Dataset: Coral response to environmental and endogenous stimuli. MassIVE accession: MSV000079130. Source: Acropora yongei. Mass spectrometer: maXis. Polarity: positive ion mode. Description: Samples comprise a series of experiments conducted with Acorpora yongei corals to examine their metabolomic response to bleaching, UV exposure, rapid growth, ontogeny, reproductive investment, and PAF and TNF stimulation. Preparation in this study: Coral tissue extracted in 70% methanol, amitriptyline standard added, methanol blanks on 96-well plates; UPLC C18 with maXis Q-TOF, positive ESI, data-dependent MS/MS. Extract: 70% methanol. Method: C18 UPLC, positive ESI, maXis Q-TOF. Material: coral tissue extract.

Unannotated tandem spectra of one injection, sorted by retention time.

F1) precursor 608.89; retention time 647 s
[156.99,12]; [158.96,20]; [200.95,100]; [201.95,19]
[226.95,35]; [251.13,16]; [270.98,18]; [273.99,11]
[336.93,19]; [575.86,11]

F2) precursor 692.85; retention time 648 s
[158.96,27]; [200.95,40]; [216.92,52]; [226.95,100]
[236.14,25]; [265.96,37]; [352.90,31]; [420.90,27]
[558.51,25]; [689.53,28]

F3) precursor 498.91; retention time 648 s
[129.99,7]; [158.96,100]; [162.94,7]; [226.95,57]
[227.95,8]; [230.93,7]; [298.90,8]; [366.92,9]
[371.15,8]; [459.28,7]

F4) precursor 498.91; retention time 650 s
[93.78,6]; [158.96,100]; [164.94,6]; [226.95,41]
[230.93,6]; [235.15,7]; [298.91,12]; [300.89,7]
[369.26,8]; [499.23,8]

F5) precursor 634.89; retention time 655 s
[90.98,8]; [158.96,22]; [226.95,100]; [227.95,5]
[294.94,12]; [362.93,11]; [366.91,4]; [389.96,4]
[524.83,4]; [633.31,3]

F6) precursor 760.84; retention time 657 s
[122.93,16]; [130.97,14]; [226.95,100]; [242.94,14]
[297.06,14]; [336.93,19]; [362.92,22]; [420.88,13]
[430.91,18]; [489.88,29]

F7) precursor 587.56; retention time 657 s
[128.95,17]; [149.02,21]; [167.11,18]; [171.09,20]
[226.94,26]; [270.97,26]; [362.93,17]; [515.33,21]
[585.91,18]; [587.55,100]

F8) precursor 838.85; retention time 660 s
[158.97,17]; [226.95,63]; [228.95,13]; [294.94,26]
[362.92,49]; [382.31,7]; [430.91,100]; [431.91,8]
[498.90,10]; [566.89,15]

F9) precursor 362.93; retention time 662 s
[90.98,39]; [109.10,18]; [123.09,28]; [128.11,22]
[158.96,100]; [226.95,19]; [227.94,19]; [232.05,20]
[233.11,19]; [363.24,70]

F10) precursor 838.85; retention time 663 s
[216.92,13]; [226.95,73]; [227.95,17]; [294.93,16]
[362.92,78]; [430.91,100]; [498.90,21]; [566.88,11]
[634.88,9]; [839.17,9]

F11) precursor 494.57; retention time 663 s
[140.96,7]; [145.96,9]; [158.96,8]; [200.95,7]
[226.95,13]; [381.31,7]; [461.27,10]; [492.53,9]
[492.56,11]; [494.56,100]

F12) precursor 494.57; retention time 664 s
[175.95,8]; [226.95,6]; [322.98,6]; [323.17,8]
[357.14,7]; [381.29,6]; [492.82,7]; [494.31,6]
[494.56,100]; [494.62,7]

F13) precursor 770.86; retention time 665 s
[158.96,11]; [205.07,9]; [226.95,100]; [294.94,19]
[334.96,9]; [362.92,79]; [364.93,17]; [430.91,42]
[431.92,9]; [592.82,7]

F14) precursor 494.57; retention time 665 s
[90.98,7]; [135.01,6]; [156.93,6]; [162.93,5]
[226.95,6]; [270.31,12]; [460.23,6]; [492.31,6]
[492.51,6]; [494.56,100]

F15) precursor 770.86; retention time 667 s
[158.96,20]; [184.07,5]; [226.95,100]; [227.95,5]
[271.14,5]; [294.94,10]; [362.92,30]; [367.16,5]
[430.91,24]; [498.90,5]

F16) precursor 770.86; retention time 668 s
[158.96,19]; [200.95,8]; [211.11,7]; [226.95,100]
[227.95,7]; [294.94,12]; [362.93,54]; [430.91,83]
[431.91,7]; [498.91,8]

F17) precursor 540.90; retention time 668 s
[124.05,12]; [129.98,17]; [135.00,18]; [174.95,11]
[197.97,16]; [200.95,100]; [226.95,24]; [235.10,12]
[294.96,11]; [451.07,11]

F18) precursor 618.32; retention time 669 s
[226.95,22]; [315.05,16]; [316.07,12]; [317.06,12]
[333.07,42]; [335.07,18]; [521.22,100]; [522.23,38]
[523.22,51]; [579.30,12]

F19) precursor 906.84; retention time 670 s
[158.96,33]; [226.95,57]; [362.93,47]; [430.91,100]
[431.93,20]; [498.90,68]; [500.95,21]; [566.89,57]
[634.88,21]; [865.83,15]

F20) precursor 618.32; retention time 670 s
[158.97,19]; [315.06,25]; [333.07,29]; [335.07,16]
[521.23,100]; [522.22,32]; [523.22,39]; [524.22,15]
[579.29,16]; [615.58,14]

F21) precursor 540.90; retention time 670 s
[98.92,13]; [158.96,18]; [169.04,14]; [184.06,12]
[200.95,100]; [226.95,20]; [337.93,12]; [362.92,12]
[444.31,12]; [539.29,21]

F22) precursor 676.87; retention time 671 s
[158.97,17]; [200.95,100]; [201.03,12]; [201.96,27]
[226.95,25]; [265.96,25]; [270.97,25]; [281.09,12]
[336.93,37]; [404.91,18]

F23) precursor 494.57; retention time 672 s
[158.97,3]; [242.29,8]; [243.95,3]; [270.31,7]
[280.92,4]; [357.15,4]; [437.22,4]; [494.57,100]
[494.64,8]; [494.83,4]

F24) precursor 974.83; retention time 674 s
[158.96,28]; [226.95,66]; [294.94,31]; [362.93,26]
[430.91,100]; [498.90,59]; [566.89,81]; [634.87,47]
[682.78,24]; [702.86,23]

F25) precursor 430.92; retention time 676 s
[90.98,8]; [120.11,13]; [158.96,100]; [158.99,7]
[226.95,21]; [229.08,7]; [244.07,7]; [311.29,7]
[363.25,7]; [429.33,13]

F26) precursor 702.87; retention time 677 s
[158.96,9]; [226.95,100]; [227.95,14]; [261.17,4]
[294.94,14]; [362.93,32]; [363.93,5]; [430.91,18]
[638.89,4]; [680.77,4]

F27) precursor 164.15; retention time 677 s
[106.06,15]; [120.08,73]; [121.09,15]; [134.10,92]
[135.10,100]; [136.11,25]; [148.11,43]; [149.12,34]
[158.10,16]; [164.14,33]

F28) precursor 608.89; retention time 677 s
[135.00,10]; [158.96,19]; [200.95,100]; [226.95,26]
[265.96,29]; [270.98,27]; [336.93,29]; [378.91,10]
[385.26,10]; [447.90,11]

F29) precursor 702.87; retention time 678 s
[158.96,10]; [185.53,4]; [216.92,5]; [226.95,100]
[227.95,6]; [294.94,20]; [295.95,5]; [362.93,29]
[430.92,15]; [699.54,4]

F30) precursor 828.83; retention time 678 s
[226.95,100]; [270.98,25]; [362.93,29]; [420.89,26]
[430.91,21]; [488.88,26]; [556.87,48]; [557.87,24]
[624.86,24]; [692.83,29]

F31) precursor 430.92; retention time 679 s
[90.98,8]; [121.97,7]; [158.96,100]; [159.97,9]
[226.95,30]; [311.29,7]; [312.30,12]; [344.86,8]
[430.60,5]; [431.25,8]

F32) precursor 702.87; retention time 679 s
[158.97,19]; [226.95,100]; [227.95,8]; [294.94,17]
[324.18,4]; [359.91,5]; [362.93,41]; [430.92,8]
[498.90,5]; [636.86,5]

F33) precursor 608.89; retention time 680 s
[135.00,21]; [158.97,17]; [200.95,100]; [226.95,52]
[250.18,12]; [267.06,16]; [269.95,13]; [270.97,22]
[336.93,15]; [606.60,12]

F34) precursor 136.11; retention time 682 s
[93.05,7]; [94.07,6]; [102.30,5]; [106.06,19]
[120.08,60]; [121.05,5]; [121.09,100]; [122.09,14]
[134.10,27]; [136.11,35]

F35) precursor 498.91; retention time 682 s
[90.98,9]; [158.96,100]; [160.97,7]; [226.95,38]
[230.93,11]; [269.15,5]; [298.91,7]; [495.56,13]
[496.57,11]; [496.83,5]

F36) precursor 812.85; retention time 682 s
[150.13,39]; [158.96,27]; [200.95,29]; [226.95,100]
[270.98,26]; [294.93,23]; [336.93,86]; [470.94,21]
[472.90,54]; [810.68,21]

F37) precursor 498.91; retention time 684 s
[49.23,7]; [90.97,10]; [158.96,100]; [226.95,73]
[227.96,5]; [228.95,13]; [294.94,6]; [373.29,6]
[495.56,11]; [496.57,22]

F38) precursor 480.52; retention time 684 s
[121.09,8]; [162.94,8]; [195.13,6]; [216.93,6]
[228.25,8]; [229.27,8]; [230.06,7]; [256.26,10]
[257.27,7]; [480.51,100]

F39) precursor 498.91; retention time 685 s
[90.98,5]; [152.08,5]; [158.96,100]; [159.00,5]
[226.95,56]; [227.95,8]; [298.93,5]; [337.15,5]
[495.57,7]; [496.57,17]

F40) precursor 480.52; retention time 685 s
[158.96,9]; [189.05,7]; [189.08,6]; [228.22,7]
[229.24,6]; [230.93,9]; [413.15,8]; [478.27,6]
[480.51,100]; [480.84,11]

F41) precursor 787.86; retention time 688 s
[226.95,100]; [310.94,18]; [378.92,31]; [379.91,19]
[380.95,18]; [404.91,18]; [446.89,21]; [448.94,28]
[598.86,16]; [721.57,14]

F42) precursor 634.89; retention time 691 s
[158.96,23]; [226.95,100]; [227.95,10]; [289.17,4]
[294.94,9]; [362.92,18]; [363.92,4]; [366.93,4]
[422.36,5]; [633.13,4]

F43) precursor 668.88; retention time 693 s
[123.94,14]; [190.08,15]; [226.95,100]; [336.92,13]
[352.90,16]; [362.93,25]; [363.93,14]; [404.90,13]
[430.92,40]; [583.87,14]

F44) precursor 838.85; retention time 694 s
[158.96,12]; [226.95,68]; [294.94,24]; [362.93,100]
[363.93,14]; [364.93,14]; [430.91,93]; [498.90,63]
[634.87,14]; [709.81,10]

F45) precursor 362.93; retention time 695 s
[156.95,14]; [158.96,100]; [159.97,14]; [188.06,15]
[226.95,36]; [230.06,15]; [242.05,15]; [361.20,15]
[363.17,16]; [363.24,29]

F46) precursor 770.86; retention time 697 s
[158.96,12]; [226.95,100]; [227.95,7]; [294.94,19]
[362.92,49]; [362.97,8]; [363.93,13]; [430.91,45]
[431.91,6]; [498.90,11]

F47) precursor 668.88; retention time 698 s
[151.12,19]; [216.92,31]; [226.95,100]; [277.10,19]
[362.92,84]; [394.88,28]; [430.91,34]; [451.92,19]
[498.89,23]; [511.20,23]

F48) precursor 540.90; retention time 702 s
[132.99,18]; [135.00,31]; [158.96,15]; [160.97,12]
[176.06,12]; [200.95,100]; [201.96,12]; [226.95,21]
[259.16,12]; [293.16,12]

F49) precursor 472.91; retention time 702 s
[135.00,32]; [158.97,42]; [200.95,100]; [226.95,21]
[270.99,26]; [313.07,17]; [320.16,20]; [362.93,20]
[470.38,17]; [471.06,21]

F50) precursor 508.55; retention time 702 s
[179.10,17]; [217.12,16]; [226.95,20]; [230.94,13]
[256.26,14]; [369.86,13]; [384.90,16]; [475.30,15]
[475.78,13]; [508.54,100]

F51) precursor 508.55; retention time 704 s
[129.99,16]; [135.00,9]; [158.96,9]; [174.96,9]
[235.13,9]; [272.91,8]; [366.91,9]; [381.20,13]
[508.34,16]; [508.55,100]

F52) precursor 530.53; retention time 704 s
[158.96,24]; [211.10,15]; [212.01,12]; [226.95,31]
[270.98,13]; [319.24,12]; [342.26,15]; [362.93,13]
[488.90,13]; [530.53,100]

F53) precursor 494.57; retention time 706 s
[135.00,4]; [158.97,7]; [203.05,4]; [218.93,3]
[226.95,3]; [242.29,4]; [270.31,3]; [294.71,5]
[463.27,3]; [494.56,100]

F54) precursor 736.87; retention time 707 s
[226.95,100]; [242.93,15]; [311.01,14]; [378.89,15]
[413.31,15]; [430.91,24]; [465.23,14]; [498.89,25]
[566.90,15]; [635.89,14]

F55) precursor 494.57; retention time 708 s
[158.96,3]; [165.05,5]; [197.97,4]; [221.12,4]
[366.21,4]; [381.29,4]; [436.72,4]; [491.11,4]
[494.57,100]; [494.90,4]

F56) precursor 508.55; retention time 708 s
[158.96,28]; [174.94,16]; [230.07,20]; [235.13,14]
[284.29,17]; [371.17,17]; [505.33,20]; [506.30,17]
[508.46,19]; [508.55,100]

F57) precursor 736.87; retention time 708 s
[158.96,18]; [221.15,19]; [226.95,100]; [294.93,44]
[362.93,31]; [430.91,61]; [472.95,18]; [530.87,30]
[534.36,18]; [566.88,18]

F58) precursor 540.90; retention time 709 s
[129.98,24]; [135.00,14]; [158.96,24]; [197.98,13]
[200.95,100]; [226.95,34]; [243.93,12]; [441.29,13]
[538.80,14]; [540.83,15]

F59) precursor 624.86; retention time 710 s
[129.99,18]; [135.02,17]; [158.96,18]; [200.95,37]
[216.93,42]; [226.95,100]; [280.91,16]; [338.94,19]
[593.82,22]; [594.86,17]

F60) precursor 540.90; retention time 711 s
[129.99,14]; [132.98,34]; [135.00,20]; [158.96,29]
[162.94,14]; [198.97,16]; [200.95,100]; [226.95,30]
[266.96,14]; [269.19,14]

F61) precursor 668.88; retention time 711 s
[158.98,13]; [226.95,100]; [270.97,13]; [336.92,13]
[362.93,25]; [430.92,46]; [435.89,13]; [566.88,14]
[634.88,19]; [668.62,18]

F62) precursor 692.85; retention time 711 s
[158.96,51]; [200.95,41]; [216.92,42]; [226.95,100]
[254.91,20]; [270.98,25]; [294.94,19]; [298.92,19]
[336.94,20]; [352.90,19]

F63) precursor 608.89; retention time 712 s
[158.96,28]; [200.95,81]; [226.95,37]; [265.96,23]
[270.98,24]; [333.96,20]; [336.92,100]; [356.06,23]
[401.93,23]; [404.91,36]

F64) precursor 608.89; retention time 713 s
[129.98,24]; [135.00,21]; [158.96,28]; [200.95,100]
[226.95,50]; [238.13,14]; [270.98,16]; [281.05,13]
[355.07,16]; [606.43,20]

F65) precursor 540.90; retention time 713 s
[135.00,31]; [146.25,16]; [158.96,21]; [200.95,100]
[226.95,54]; [242.94,14]; [265.96,27]; [330.88,16]
[538.42,16]; [540.78,15]

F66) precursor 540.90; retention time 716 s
[200.95,100]; [226.94,22]; [265.96,32]; [270.97,36]
[288.16,11]; [335.09,13]; [336.93,43]; [502.50,19]
[516.94,15]; [538.39,13]

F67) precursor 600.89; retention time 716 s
[158.96,28]; [201.95,16]; [226.95,100]; [294.93,28]
[326.90,23]; [357.07,15]; [362.93,58]; [396.88,16]
[462.07,16]; [512.98,18]

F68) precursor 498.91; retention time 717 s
[123.04,7]; [158.96,100]; [159.97,8]; [226.95,100]
[230.92,10]; [298.92,8]; [366.90,13]; [496.57,18]
[497.32,11]; [499.25,7]

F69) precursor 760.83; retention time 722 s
[158.97,33]; [226.95,100]; [265.96,18]; [294.95,17]
[352.90,56]; [362.92,27]; [366.90,17]; [370.88,16]
[570.89,30]; [759.02,17]

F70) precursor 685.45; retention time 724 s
[158.96,12]; [200.96,12]; [213.95,11]; [226.95,22]
[336.92,12]; [373.05,13]; [615.57,12]; [625.56,12]
[685.44,100]; [685.52,12]

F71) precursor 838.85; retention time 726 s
[158.96,13]; [173.08,32]; [226.95,59]; [362.92,100]
[363.93,16]; [430.91,67]; [431.92,19]; [498.90,41]
[499.91,14]; [566.88,20]

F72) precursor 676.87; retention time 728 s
[158.97,25]; [200.95,100]; [226.95,42]; [265.97,41]
[268.94,27]; [270.98,42]; [336.93,58]; [352.91,15]
[362.93,26]; [404.92,29]

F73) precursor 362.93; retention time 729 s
[90.98,33]; [158.97,100]; [179.15,41]; [193.16,27]
[202.09,23]; [226.95,24]; [232.07,23]; [268.07,22]
[271.09,23]; [321.23,25]

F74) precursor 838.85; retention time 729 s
[173.08,31]; [175.12,13]; [226.95,100]; [294.94,24]
[362.93,68]; [430.92,96]; [498.90,40]; [500.92,13]
[566.89,14]; [634.89,11]

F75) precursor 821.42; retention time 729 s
[156.14,13]; [200.96,16]; [430.90,20]; [535.25,14]
[608.89,22]; [685.44,100]; [685.54,14]; [686.44,41]
[687.51,17]; [688.45,24]

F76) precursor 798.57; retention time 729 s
[136.11,100]; [137.12,12]; [158.96,9]; [226.95,19]
[247.10,9]; [270.98,9]; [362.93,24]; [431.92,9]
[566.89,9]; [685.44,16]

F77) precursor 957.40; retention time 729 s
[226.95,100]; [291.12,9]; [294.14,10]; [294.94,25]
[296.47,9]; [362.94,18]; [422.89,9]; [685.45,24]
[702.86,9]; [823.25,9]

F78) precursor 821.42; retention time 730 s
[157.09,23]; [226.95,36]; [227.96,20]; [228.96,35]
[362.92,48]; [430.92,21]; [685.44,100]; [686.44,78]
[687.46,36]; [821.42,21]

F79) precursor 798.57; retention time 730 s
[133.08,13]; [136.11,100]; [137.12,20]; [158.97,21]
[226.95,50]; [265.96,13]; [420.88,18]; [685.44,14]
[686.45,12]; [795.77,13]

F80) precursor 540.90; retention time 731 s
[135.00,31]; [158.96,47]; [197.98,19]; [200.95,100]
[226.95,21]; [242.92,17]; [265.96,16]; [270.98,16]
[282.29,14]; [507.82,15]

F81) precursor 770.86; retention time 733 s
[158.96,8]; [226.95,100]; [227.95,7]; [228.96,5]
[292.96,6]; [294.94,9]; [362.93,49]; [430.91,27]
[498.89,7]; [634.87,8]

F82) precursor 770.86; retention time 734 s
[158.96,7]; [226.95,100]; [227.96,8]; [270.97,5]
[294.94,13]; [362.92,49]; [363.93,6]; [430.91,33]
[431.92,8]; [702.85,6]

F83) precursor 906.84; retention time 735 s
[226.95,69]; [295.93,17]; [362.93,93]; [430.91,100]
[431.91,19]; [496.96,15]; [498.90,82]; [566.89,58]
[634.86,22]; [702.86,28]

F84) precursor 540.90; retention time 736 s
[90.99,14]; [129.98,15]; [132.99,20]; [135.00,23]
[158.96,24]; [162.93,19]; [200.95,100]; [226.95,35]
[270.97,13]; [467.35,15]

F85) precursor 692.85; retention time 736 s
[200.95,30]; [216.92,51]; [218.92,23]; [226.95,100]
[268.96,27]; [289.17,19]; [336.93,19]; [352.90,43]
[354.89,26]; [404.91,21]

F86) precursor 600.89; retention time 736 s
[150.13,19]; [158.96,46]; [200.95,27]; [226.95,100]
[270.97,19]; [362.92,51]; [430.91,38]; [498.90,23]
[566.88,19]; [570.88,24]

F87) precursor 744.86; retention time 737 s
[226.95,49]; [336.92,80]; [362.92,19]; [404.91,25]
[430.91,26]; [469.92,42]; [472.90,100]; [474.93,22]
[540.89,22]; [608.88,27]

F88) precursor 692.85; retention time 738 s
[158.96,39]; [200.95,52]; [216.92,40]; [226.95,100]
[283.27,22]; [284.91,21]; [336.92,39]; [362.92,22]
[434.88,24]; [442.86,22]

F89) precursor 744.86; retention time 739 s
[226.95,65]; [336.93,100]; [362.93,54]; [404.91,65]
[469.93,23]; [472.90,80]; [473.91,23]; [474.94,37]
[540.89,26]; [608.87,40]

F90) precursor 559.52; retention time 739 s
[158.97,29]; [162.94,20]; [200.96,14]; [226.95,49]
[271.12,17]; [321.24,14]; [352.89,14]; [420.95,16]
[559.39,13]; [559.52,100]

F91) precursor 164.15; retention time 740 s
[49.31,9]; [120.08,37]; [122.10,10]; [134.10,69]
[135.11,100]; [144.09,10]; [148.11,24]; [149.12,39]
[150.12,10]; [164.15,24]

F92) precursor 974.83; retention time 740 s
[158.96,42]; [226.95,92]; [227.96,29]; [362.92,44]
[430.92,100]; [431.92,19]; [498.90,82]; [566.89,73]
[568.90,19]; [634.89,54]

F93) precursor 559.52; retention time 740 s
[158.96,25]; [200.95,9]; [215.33,8]; [216.92,11]
[218.92,16]; [226.95,33]; [227.97,9]; [312.88,9]
[559.38,13]; [559.52,100]

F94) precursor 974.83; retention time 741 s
[226.95,89]; [294.94,26]; [362.93,29]; [430.91,100]
[431.92,22]; [498.90,99]; [566.89,62]; [567.89,36]
[634.88,64]; [702.86,23]

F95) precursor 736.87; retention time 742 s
[158.97,20]; [226.95,100]; [362.92,31]; [430.91,35]
[472.91,13]; [495.56,12]; [498.90,22]; [530.89,20]
[702.86,17]; [706.85,13]

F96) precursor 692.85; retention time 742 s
[135.00,29]; [158.96,29]; [200.95,23]; [216.92,33]
[226.95,100]; [336.93,27]; [352.90,28]; [354.05,21]
[362.93,25]; [430.92,29]

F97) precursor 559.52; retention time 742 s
[149.02,10]; [158.96,27]; [200.95,17]; [216.94,10]
[226.95,35]; [230.93,11]; [357.15,16]; [366.91,11]
[499.42,11]; [559.52,100]

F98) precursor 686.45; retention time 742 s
[158.97,69]; [200.95,67]; [226.95,94]; [243.95,42]
[265.96,54]; [336.93,58]; [357.15,39]; [366.91,42]
[540.88,43]; [686.44,100]

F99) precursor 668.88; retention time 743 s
[158.96,21]; [226.95,100]; [265.96,14]; [362.93,16]
[405.94,16]; [430.91,32]; [464.02,15]; [566.88,16]
[598.81,14]; [668.63,18]

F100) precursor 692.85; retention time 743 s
[158.96,23]; [200.95,52]; [216.92,41]; [218.92,37]
[226.95,100]; [341.16,18]; [352.90,32]; [404.93,22]
[434.92,22]; [689.48,22]
